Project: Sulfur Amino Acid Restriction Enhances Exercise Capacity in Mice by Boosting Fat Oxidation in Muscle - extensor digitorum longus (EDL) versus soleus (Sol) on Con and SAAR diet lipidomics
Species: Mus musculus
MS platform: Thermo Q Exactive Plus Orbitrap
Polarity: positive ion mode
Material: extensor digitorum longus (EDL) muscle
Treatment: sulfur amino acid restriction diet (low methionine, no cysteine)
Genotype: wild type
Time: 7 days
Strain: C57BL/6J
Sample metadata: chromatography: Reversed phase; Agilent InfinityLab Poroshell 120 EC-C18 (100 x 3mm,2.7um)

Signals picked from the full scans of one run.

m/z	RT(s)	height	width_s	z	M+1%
439.349	624	4.6e4	10	-	-
795.672	624	4.4e4	6	-	-
418.310	624	4.3e4	7	-	-
510.357	624	4.2e4	10	-	-
406.279	624	4.0e4	10	-	-
731.684	624	3.1e4	23	-	-
277.216	624	3.1e4	19	-	-
304.284	624	2.5e4	10	-	-
757.655	625	7.0e4	11	-	-
321.239	625	4.5e4	19	-	-
615.454	625	4.1e4	87	-	-
431.336	625	3.7e4	13	-	-
335.221	625	3.5e4	19	-	-
372.237	625	3.4e4	17	-	-
442.316	625	3.0e4	9	-	-
286.310	625	2.9e4	6	-	-
710.025	625	2.9e4	14	-	-
814.739	627	6.1e4	10	-	-
667.603	627	4.8e4	17	-	-
339.289	627	3.5e4	27	-	-
746.562	627	3.4e4	23	-	-
441.271	627	3.2e4	23	-	-
534.363	627	3.2e4	10	-	-
697.645	628	7.6e4	103	-	-
737.615	628	5.6e4	7	-	-
297.242	628	4.4e4	20	-	-
763.233	630	5.1e4	6	-	-
506.332	630	4.1e4	62	-	-
265.179	630	3.7e4	59	-	-
418.243	630	3.5e4	57	-	-
361.309	630	3.1e4	6	-	-
371.101	631	1.2e5	11	-	-
762.231	631	5.5e4	9	-	-
743.240	631	4.7e4	7	-	-
357.146	631	3.9e4	61	-	-
279.093	631	3.2e4	27	-	-
518.368	631	3.1e4	11	-	-
730.244	633	2.3e5	10	1	60
758.276	633	1.7e5	10	1	68
784.291	633	1.7e5	10	1	61
